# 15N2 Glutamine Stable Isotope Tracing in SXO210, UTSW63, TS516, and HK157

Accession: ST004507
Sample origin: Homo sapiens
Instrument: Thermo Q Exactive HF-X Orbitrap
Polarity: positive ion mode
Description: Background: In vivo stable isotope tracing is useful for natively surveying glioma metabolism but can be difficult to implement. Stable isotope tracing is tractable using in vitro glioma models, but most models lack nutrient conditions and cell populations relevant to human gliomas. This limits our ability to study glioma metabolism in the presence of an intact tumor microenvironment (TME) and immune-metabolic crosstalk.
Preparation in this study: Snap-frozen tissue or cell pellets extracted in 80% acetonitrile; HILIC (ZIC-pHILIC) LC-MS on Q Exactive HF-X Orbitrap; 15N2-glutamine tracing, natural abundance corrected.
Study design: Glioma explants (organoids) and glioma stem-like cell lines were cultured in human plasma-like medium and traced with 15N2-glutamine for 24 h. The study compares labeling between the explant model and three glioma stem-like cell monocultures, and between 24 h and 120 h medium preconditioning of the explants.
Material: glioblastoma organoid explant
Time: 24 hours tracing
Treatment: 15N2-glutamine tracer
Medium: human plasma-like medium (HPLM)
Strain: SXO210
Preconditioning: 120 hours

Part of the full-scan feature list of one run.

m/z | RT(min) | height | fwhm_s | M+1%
236.149 | 13.48 | 4.1e4 | 58 | -
101.060 | 13.48 | 3.7e4 | 32 | -
230.175 | 13.48 | 3.4e4 | 13 | -
171.113 | 13.50 | 1.1e6 | 18 | -
172.133 | 13.50 | 1.5e5 | 112 | -
244.190 | 13.50 | 1.4e5 | 97 | -
101.071 | 13.50 | 1.3e5 | 9 | -
111.092 | 13.50 | 9.6e4 | 15 | -
180.086 | 13.50 | 8.5e4 | 29 | -
199.039 | 13.50 | 7.2e4 | 82 | -
241.154 | 13.50 | 6.1e4 | 91 | -
116.107 | 13.50 | 6.0e4 | 8 | -
124.039 | 13.50 | 5.9e4 | 15 | -
164.930 | 13.50 | 5.1e4 | 10 | -
462.162 | 13.50 | 4.5e4 | 10 | -
212.083 | 13.50 | 3.9e4 | 28 | -
252.170 | 13.50 | 3.8e4 | 9 | -
156.102 | 13.50 | 3.5e4 | 8 | -
95.043 | 13.50 | 3.4e4 | 16 | -
307.018 | 13.50 | 3.3e4 | 7 | -
76.039 | 13.52 | 2.5e5 | 103 | -
87.044 | 13.52 | 9.4e4 | 37 | -
89.079 | 13.52 | 8.6e4 | 7 | -
98.071 | 13.52 | 4.3e4 | 22 | -
256.175 | 13.52 | 3.3e4 | 7 | -
353.026 | 13.54 | 8.3e4 | 40 | -
223.081 | 13.54 | 5.0e4 | 23 | -
194.081 | 13.54 | 3.7e4 | 13 | -
131.118 | 13.54 | 3.3e4 | 24 | -
175.090 | 13.56 | 5.1e4 | 60 | -
238.128 | 13.56 | 4.8e4 | 21 | -
159.076 | 13.56 | 4.7e4 | 24 | -
262.977 | 13.56 | 3.5e4 | 9 | -
128.953 | 13.58 | 3.1e5 | 113 | -
128.071 | 13.58 | 9.7e4 | 60 | -
634.451 | 13.58 | 5.6e4 | 22 | -
438.840 | 13.58 | 5.3e4 | 38 | -
212.112 | 13.58 | 5.3e4 | 44 | -
212.089 | 13.60 | 1.9e5 | 9 | -
162.112 | 13.62 | 1.8e5 | 6 | -
74.097 | 13.64 | 1.2e6 | 25 | -
299.061 | 13.64 | 6.4e4 | 16 | -
449.113 | 13.64 | 3.8e4 | 17 | -
158.081 | 13.65 | 5.5e4 | 21 | -
212.077 | 13.65 | 5.4e4 | 24 | -
296.925 | 13.65 | 4.8e4 | 15 | -
165.113 | 13.65 | 4.8e4 | 28 | -
355.011 | 13.65 | 4.1e4 | 14 | -
434.866 | 13.65 | 3.3e4 | 9 | -
124.087 | 13.67 | 4.5e5 | 17 | -
99.055 | 13.67 | 1.9e5 | 103 | -
166.086 | 13.67 | 6.9e4 | 15 | -
137.071 | 13.67 | 4.6e4 | 9 | -
194.997 | 13.67 | 3.7e4 | 17 | -
384.220 | 13.67 | 3.4e4 | 7 | -
448.119 | 13.69 | 8.0e4 | 27 | -
465.142 | 13.71 | 1.2e5 | 75 | -
150.116 | 13.71 | 4.9e4 | 16 | -
249.123 | 13.71 | 4.6e4 | 18 | -
233.967 | 13.71 | 3.5e4 | 12 | -
420.317 | 13.73 | 6.1e4 | 10 | -
239.139 | 13.73 | 5.8e4 | 22 | -
178.986 | 13.73 | 5.4e4 | 35 | -
158.012 | 13.73 | 5.3e4 | 12 | -
172.097 | 13.73 | 4.8e4 | 23 | -
158.117 | 13.73 | 3.8e4 | 36 | -
179.064 | 13.73 | 3.7e4 | 35 | -
144.982 | 13.75 | 1.1e6 | 36 | -
86.060 | 13.75 | 1.9e5 | 97 | -
212.038 | 13.75 | 1.1e5 | 18 | -
186.149 | 13.75 | 3.6e4 | 32 | -
406.201 | 13.75 | 3.5e4 | 8 | -
171.113 | 13.77 | 1.2e6 | 16 | -
74.096 | 13.77 | 1.0e6 | 15 | -
124.087 | 13.77 | 4.0e5 | 10 | -
128.082 | 13.77 | 9.1e4 | 40 | -
148.097 | 13.77 | 8.0e4 | 35 | -
170.117 | 13.77 | 6.6e4 | 23 | -
200.128 | 13.77 | 6.4e4 | 18 | -
144.065 | 13.77 | 5.2e4 | 27 | -
122.092 | 13.77 | 5.0e4 | 16 | -
274.959 | 13.77 | 4.4e4 | 9 | -
209.153 | 13.77 | 3.9e4 | 12 | -
95.043 | 13.77 | 3.9e4 | 21 | -
315.970 | 13.77 | 3.8e4 | 17 | -
76.076 | 13.77 | 3.7e4 | 5 | -
186.112 | 13.77 | 3.3e4 | 7 | -
149.023 | 13.79 | 1.3e6 | 42 | -
257.932 | 13.79 | 5.6e5 | 12 | -
212.103 | 13.79 | 1.6e5 | 12 | -
214.180 | 13.79 | 8.9e4 | 45 | -
225.207 | 13.81 | 1.4e5 | 47 | -
118.089 | 13.81 | 9.5e4 | 10 | -
72.081 | 13.81 | 9.3e4 | 27 | -
354.284 | 13.81 | 6.2e4 | 44 | -
315.067 | 13.81 | 6.0e4 | 18 | -
151.096 | 13.81 | 5.7e4 | 44 | -
388.253 | 13.81 | 5.6e4 | 49 | -
213.123 | 13.81 | 5.2e4 | 79 | -
131.118 | 13.81 | 5.2e4 | 24 | -
91.095 | 13.81 | 4.6e4 | 13 | -
204.123 | 13.81 | 4.4e4 | 13 | -
294.206 | 13.81 | 3.9e4 | 8 | -
328.211 | 13.81 | 3.5e4 | 10 | -
146.980 | 13.83 | 4.4e5 | 97 | -
111.055 | 13.83 | 2.6e5 | 105 | -
210.998 | 13.83 | 2.1e5 | 98 | -
167.034 | 13.83 | 1.3e5 | 37 | -
246.206 | 13.83 | 1.1e5 | 47 | -
339.970 | 13.83 | 6.1e4 | 17 | -
496.869 | 13.83 | 5.4e4 | 18 | -
121.065 | 13.83 | 5.3e4 | 60 | -
213.094 | 13.83 | 5.3e4 | 22 | -
216.011 | 13.83 | 5.3e4 | 59 | -
94.065 | 13.83 | 4.5e4 | 68 | -
204.990 | 13.83 | 4.4e4 | 28 | -
300.843 | 13.83 | 3.9e4 | 9 | -
297.082 | 13.85 | 1.2e5 | 37 | -
431.084 | 13.85 | 1.2e5 | 64 | -
262.888 | 13.85 | 8.9e4 | 20 | -
371.100 | 13.87 | 4.8e5 | 98 | -
447.115 | 13.87 | 3.8e5 | 82 | -
212.100 | 13.87 | 2.8e5 | 42 | -
200.058 | 13.87 | 1.4e5 | 67 | -
172.116 | 13.87 | 8.3e4 | 42 | -
118.110 | 13.87 | 7.2e4 | 94 | -
124.039 | 13.87 | 6.4e4 | 13 | -
228.089 | 13.87 | 5.5e4 | 15 | -
212.113 | 13.87 | 4.9e4 | 47 | -
126.066 | 13.87 | 4.1e4 | 23 | -
452.321 | 13.87 | 3.9e4 | 17 | -
122.096 | 13.87 | 3.5e4 | 12 | -
240.094 | 13.89 | 5.8e4 | 28 | -
297.960 | 13.89 | 5.6e4 | 64 | -
227.183 | 13.89 | 4.2e4 | 58 | -
283.175 | 13.89 | 3.6e4 | 13 | -
150.117 | 13.89 | 3.4e4 | 12 | -
280.983 | 13.90 | 1.2e5 | 44 | -
239.027 | 13.90 | 7.7e4 | 45 | -
346.008 | 13.90 | 7.1e4 | 28 | -
134.071 | 13.90 | 6.6e4 | 17 | -
389.230 | 13.90 | 5.4e4 | 21 | -
434.867 | 13.90 | 4.2e4 | 10 | -
123.055 | 13.92 | 2.8e5 | 113 | -
122.079 | 13.92 | 2.2e5 | 17 | -
131.081 | 13.92 | 1.7e5 | 75 | -
158.154 | 13.92 | 9.4e4 | 9 | -
74.061 | 13.92 | 8.8e4 | 12 | -
281.051 | 13.92 | 6.4e4 | 44 | -
192.015 | 13.92 | 6.4e4 | 14 | -
164.930 | 13.92 | 6.2e4 | 14 | -
116.107 | 13.92 | 5.7e4 | 28 | -
265.008 | 13.92 | 5.2e4 | 28 | -
212.084 | 13.92 | 4.7e4 | 20 | -
188.128 | 13.92 | 4.2e4 | 39 | -
107.090 | 13.92 | 4.0e4 | 22 | -
276.962 | 13.92 | 3.9e4 | 23 | -
552.833 | 13.92 | 3.5e4 | 24 | -
352.971 | 13.94 | 5.2e4 | 39 | -
394.874 | 13.94 | 3.3e4 | 8 | -
242.175 | 13.96 | 6.4e4 | 42 | -
432.085 | 13.96 | 6.0e4 | 20 | -
206.067 | 13.96 | 5.7e4 | 30 | -
461.900 | 13.96 | 5.5e4 | 22 | -
228.232 | 13.96 | 5.4e4 | 22 | -
198.185 | 13.96 | 4.5e4 | 69 | -
184.920 | 13.96 | 4.3e4 | 23 | -
74.096 | 13.98 | 1.2e6 | 7 | -
113.071 | 13.98 | 2.1e5 | 97 | -
207.017 | 13.98 | 9.1e4 | 21 | -
198.123 | 13.98 | 5.1e4 | 28 | -
100.039 | 14.00 | 3.9e4 | 37 | -
122.083 | 14.02 | 3.1e5 | 13 | -
214.099 | 14.02 | 1.2e5 | 27 | -
155.107 | 14.02 | 3.8e4 | 33 | -
155.081 | 14.02 | 3.7e4 | 8 | -
294.206 | 14.02 | 3.3e4 | 12 | -
184.073 | 14.02 | 3.3e4 | 33 | -
171.113 | 14.04 | 1.3e6 | 42 | -
209.041 | 14.04 | 3.7e5 | 96 | -
212.089 | 14.04 | 1.7e5 | 8 | -
97.040 | 14.04 | 1.4e5 | 106 | -
212.152 | 14.04 | 1.4e5 | 40 | -
235.080 | 14.04 | 7.6e4 | 14 | -
112.050 | 14.04 | 6.9e4 | 67 | -
191.164 | 14.04 | 6.0e4 | 12 | -
74.071 | 14.04 | 5.3e4 | 23 | -
159.076 | 14.04 | 5.3e4 | 49 | -
503.376 | 14.04 | 4.9e4 | 14 | -
212.109 | 14.04 | 4.8e4 | 15 | -
150.147 | 14.04 | 4.4e4 | 60 | -
190.107 | 14.04 | 4.1e4 | 17 | -
309.094 | 14.04 | 4.1e4 | 13 | -
211.169 | 14.04 | 4.0e4 | 13 | -
144.102 | 14.04 | 3.9e4 | 13 | -
194.102 | 14.06 | 2.0e5 | 57 | -
158.081 | 14.06 | 5.6e4 | 15 | -
98.060 | 14.06 | 5.3e4 | 53 | -
213.093 | 14.06 | 5.2e4 | 13 | -
156.991 | 14.06 | 4.9e4 | 10 | -
167.081 | 14.06 | 4.9e4 | 25 | -
144.982 | 14.08 | 1.3e6 | 33 | -
91.054 | 14.08 | 2.9e5 | 46 | -
310.200 | 14.08 | 1.3e5 | 53 | -
250.177 | 14.08 | 9.4e4 | 12 | -
189.073 | 14.08 | 7.0e4 | 31 | -
101.060 | 14.08 | 5.3e4 | 27 | -
266.151 | 14.08 | 5.1e4 | 27 | -
130.050 | 14.08 | 4.1e4 | 35 | -
139.112 | 14.08 | 3.7e4 | 13 | -
281.967 | 14.10 | 1.6e5 | 73 | -
250.038 | 14.10 | 5.8e4 | 32 | -
122.090 | 14.10 | 5.3e4 | 35 | -
143.081 | 14.10 | 4.9e4 | 30 | -
207.124 | 14.10 | 3.4e4 | 28 | -
247.166 | 14.12 | 2.4e5 | 98 | 25
231.023 | 14.12 | 1.5e5 | 5 | -
212.164 | 14.12 | 9.7e4 | 20 | -
241.092 | 14.12 | 4.9e4 | 23 | -
107.090 | 14.12 | 4.1e4 | 12 | -
142.097 | 14.12 | 3.5e4 | 18 | -
187.037 | 14.14 | 1.5e5 | 53 | -
225.207 | 14.14 | 1.4e5 | 18 | -
279.093 | 14.14 | 1.2e5 | 31 | -
194.154 | 14.14 | 9.9e4 | 65 | -
169.133 | 14.14 | 8.2e4 | 17 | -
157.080 | 14.14 | 8.1e4 | 3 | -
258.022 | 14.14 | 7.3e4 | 45 | -
72.045 | 14.14 | 7.3e4 | 24 | -
239.149 | 14.14 | 6.4e4 | 24 | -
338.884 | 14.14 | 5.6e4 | 21 | -
142.086 | 14.14 | 5.4e4 | 36 | -
95.078 | 14.14 | 4.1e4 | 66 | -
149.071 | 14.14 | 4.1e4 | 18 | -
276.216 | 14.14 | 4.1e4 | 8 | -
226.180 | 14.15 | 2.6e5 | 97 | 12
142.948 | 14.15 | 5.4e4 | 22 | -
236.149 | 14.15 | 5.0e4 | 16 | -
228.064 | 14.15 | 4.0e4 | 18 | -
144.023 | 14.17 | 1.7e5 | 57 | -
284.221 | 14.17 | 7.8e4 | 25 | -
572.826 | 14.17 | 5.2e4 | 37 | -
118.090 | 14.17 | 4.6e4 | 5 | -
166.086 | 14.17 | 4.2e4 | 18 | -
73.029 | 14.17 | 3.9e4 | 21 | -
122.056 | 14.19 | 1.3e5 | 17 | -
226.143 | 14.19 | 5.4e4 | 39 | -
300.201 | 14.19 | 4.9e4 | 40 | -
233.967 | 14.19 | 4.2e4 | 37 | -
141.066 | 14.19 | 3.9e4 | 6 | -
122.092 | 14.21 | 5.8e4 | 27 | -
376.936 | 14.21 | 5.1e4 | 12 | -
394.874 | 14.21 | 4.5e4 | 15 | -
454.869 | 14.21 | 4.1e4 | 8 | -
165.113 | 14.21 | 3.4e4 | 23 | -
122.079 | 14.23 | 1.9e5 | 18 | -
448.115 | 14.23 | 9.3e4 | 38 | -
346.981 | 14.23 | 9.2e4 | 40 | -
391.911 | 14.23 | 9.1e4 | 18 | -
432.087 | 14.23 | 4.8e4 | 17 | -
178.035 | 14.23 | 4.6e4 | 15 | -
434.866 | 14.23 | 4.6e4 | 25 | -
249.123 | 14.23 | 4.6e4 | 25 | -
95.043 | 14.23 | 3.7e4 | 16 | -
97.065 | 14.23 | 3.5e4 | 15 | -
484.828 | 14.23 | 3.4e4 | 8 | -
171.149 | 14.25 | 1.2e6 | 14 | -
114.091 | 14.25 | 8.2e5 | 102 | -
156.077 | 14.25 | 6.8e5 | 24 | -
151.116 | 14.25 | 1.9e5 | 75 | -
468.853 | 14.25 | 1.5e5 | 89 | -
266.172 | 14.25 | 7.2e4 | 75 | -
190.071 | 14.25 | 6.2e4 | 45 | -
317.934 | 14.25 | 6.2e4 | 43 | -
160.097 | 14.25 | 5.5e4 | 30 | -
432.279 | 14.25 | 4.4e4 | 15 | -
357.007 | 14.25 | 3.4e4 | 13 | -
212.073 | 14.25 | 3.3e4 | 12 | -
176.092 | 14.25 | 3.3e4 | 12 | -
464.142 | 14.27 | 3.9e5 | 112 | -
374.903 | 14.27 | 1.8e5 | 58 | 24
390.876 | 14.27 | 1.5e5 | 28 | -
328.160 | 14.27 | 1.2e5 | 75 | -
257.967 | 14.27 | 1.1e5 | 23 | -
193.133 | 14.27 | 8.4e4 | 35 | -
274.994 | 14.27 | 7.0e4 | 10 | -
132.065 | 14.27 | 6.9e4 | 14 | -
387.149 | 14.27 | 5.5e4 | 12 | -
251.054 | 14.27 | 5.2e4 | 36 | -
144.065 | 14.27 | 4.3e4 | 14 | -
400.887 | 14.27 | 3.8e4 | 13 | -
123.078 | 14.27 | 3.8e4 | 47 | -
206.067 | 14.27 | 3.4e4 | 16 | -
463.146 | 14.29 | 6.4e5 | 97 | -
227.060 | 14.29 | 3.4e5 | 52 | -
221.084 | 14.29 | 3.3e5 | 97 | -
298.943 | 14.29 | 2.1e5 | 55 | -
140.002 | 14.29 | 1.5e5 | 25 | -
419.314 | 14.29 | 1.4e5 | 97 | -
299.977 | 14.29 | 1.3e5 | 54 | -
314.146 | 14.29 | 5.3e4 | 37 | -
371.118 | 14.29 | 5.2e4 | 27 | -
393.947 | 14.29 | 5.2e4 | 62 | -
315.970 | 14.29 | 5.1e4 | 7 | -
200.023 | 14.29 | 4.1e4 | 6 | -
88.051 | 14.29 | 4.1e4 | 6 | -
318.299 | 14.29 | 4.1e4 | 8 | -
213.094 | 14.29 | 4.0e4 | 16 | -
208.991 | 14.29 | 3.8e4 | 14 | -
158.922 | 14.29 | 3.6e4 | 13 | -
203.060 | 14.31 | 1.8e5 | 51 | -
159.113 | 14.31 | 6.9e4 | 35 | -
225.060 | 14.31 | 5.6e4 | 28 | -
138.055 | 14.33 | 4.8e4 | 12 | -
206.129 | 14.33 | 3.3e4 | 16 | -
132.077 | 14.35 | 5.2e5 | 5 | -
275.978 | 14.35 | 2.3e5 | 64 | -
430.087 | 14.35 | 2.0e5 | 83 | -
351.937 | 14.35 | 1.5e5 | 74 | -
104.107 | 14.35 | 1.1e5 | 6 | -
359.028 | 14.35 | 1.0e5 | 45 | -
340.950 | 14.35 | 5.8e4 | 81 | -
356.070 | 14.35 | 4.8e4 | 16 | -
202.144 | 14.35 | 4.1e4 | 10 | -
469.854 | 14.35 | 3.4e4 | 6 | -
212.102 | 14.37 | 2.4e5 | 5 | -
314.917 | 14.37 | 1.0e5 | 17 | -
150.027 | 14.37 | 7.9e4 | 10 | -
367.910 | 14.37 | 7.0e4 | 12 | -
454.814 | 14.37 | 6.3e4 | 64 | -
215.094 | 14.37 | 5.4e4 | 25 | -
170.096 | 14.37 | 4.8e4 | 22 | -
100.039 | 14.37 | 4.1e4 | 9 | -
449.113 | 14.37 | 4.1e4 | 14 | -
145.985 | 14.37 | 3.9e4 | 9 | -
206.992 | 14.37 | 3.9e4 | 20 | -
262.977 | 14.37 | 3.9e4 | 25 | -
236.073 | 14.37 | 3.6e4 | 13 | -
167.081 | 14.37 | 3.5e4 | 9 | -
212.089 | 14.39 | 1.6e5 | 13 | -
197.017 | 14.39 | 9.9e4 | 53 | -
299.061 | 14.39 | 9.1e4 | 22 | -
122.074 | 14.39 | 6.7e4 | 9 | -
212.108 | 14.39 | 6.4e4 | 12 | -
122.076 | 14.39 | 5.9e4 | 28 | -
297.159 | 14.39 | 5.3e4 | 45 | -
400.243 | 14.39 | 5.0e4 | 30 | -
228.232 | 14.39 | 4.5e4 | 14 | -
308.185 | 14.39 | 3.7e4 | 10 | -
157.170 | 14.41 | 1.0e6 | 22 | -
212.037 | 14.41 | 1.2e5 | 9 | -
143.039 | 14.41 | 9.9e4 | 49 | -
224.128 | 14.41 | 7.3e4 | 8 | -
145.008 | 14.41 | 6.3e4 | 45 | -
191.164 | 14.41 | 6.0e4 | 14 | -
300.469 | 14.41 | 4.0e4 | 37 | -
115.095 | 14.41 | 3.5e4 | 8 | -
461.900 | 14.41 | 3.5e4 | 6 | -
140.143 | 14.41 | 3.4e4 | 6 | -
149.023 | 14.42 | 1.1e6 | 18 | -
194.117 | 14.42 | 3.2e5 | 22 | -
212.101 | 14.42 | 2.3e5 | 12 | -
100.112 | 14.42 | 1.6e5 | 9 | -
458.346 | 14.42 | 1.6e5 | 98 | -
208.169 | 14.42 | 1.4e5 | 97 | -
170.129 | 14.42 | 1.4e5 | 16 | -
125.107 | 14.42 | 1.2e5 | 14 | -
546.399 | 14.42 | 1.1e5 | 6 | -
293.097 | 14.42 | 1.1e5 | 9 | -
221.017 | 14.42 | 1.0e5 | 36 | -
87.055 | 14.42 | 9.9e4 | 7 | -
370.295 | 14.42 | 9.4e4 | 16 | -
97.076 | 14.42 | 9.0e4 | 10 | -
346.009 | 14.42 | 6.1e4 | 10 | -
297.099 | 14.42 | 5.7e4 | 18 | -
198.123 | 14.42 | 5.7e4 | 15 | -
263.087 | 14.42 | 5.7e4 | 10 | -
212.070 | 14.42 | 5.0e4 | 99 | -
74.071 | 14.42 | 4.3e4 | 10 | -
139.050 | 14.42 | 4.1e4 | 10 | -
476.306 | 14.42 | 4.0e4 | 12 | -
188.128 | 14.42 | 3.7e4 | 7 | -
204.045 | 14.44 | 6.8e5 | 53 | 8
212.100 | 14.44 | 2.4e5 | 8 | -
502.372 | 14.44 | 1.2e5 | 9 | 28
185.050 | 14.44 | 8.9e4 | 22 | -
92.071 | 14.44 | 8.4e4 | 18 | -
189.016 | 14.44 | 8.4e4 | 17 | -
212.105 | 14.44 | 6.1e4 | 8 | -
158.117 | 14.44 | 5.1e4 | 7 | -
208.118 | 14.44 | 5.0e4 | 12 | -
224.112 | 14.44 | 4.8e4 | 15 | -
199.001 | 14.44 | 4.6e4 | 9 | -
156.102 | 14.44 | 3.9e4 | 8 | -
402.179 | 14.46 | 5.7e5 | 97 | 27
166.107 | 14.46 | 3.5e5 | 113 | -
295.102 | 14.46 | 3.1e5 | 97 | -
225.207 | 14.46 | 1.4e5 | 9 | -
204.995 | 14.46 | 9.2e4 | 6 | -
74.061 | 14.46 | 7.4e4 | 5 | -
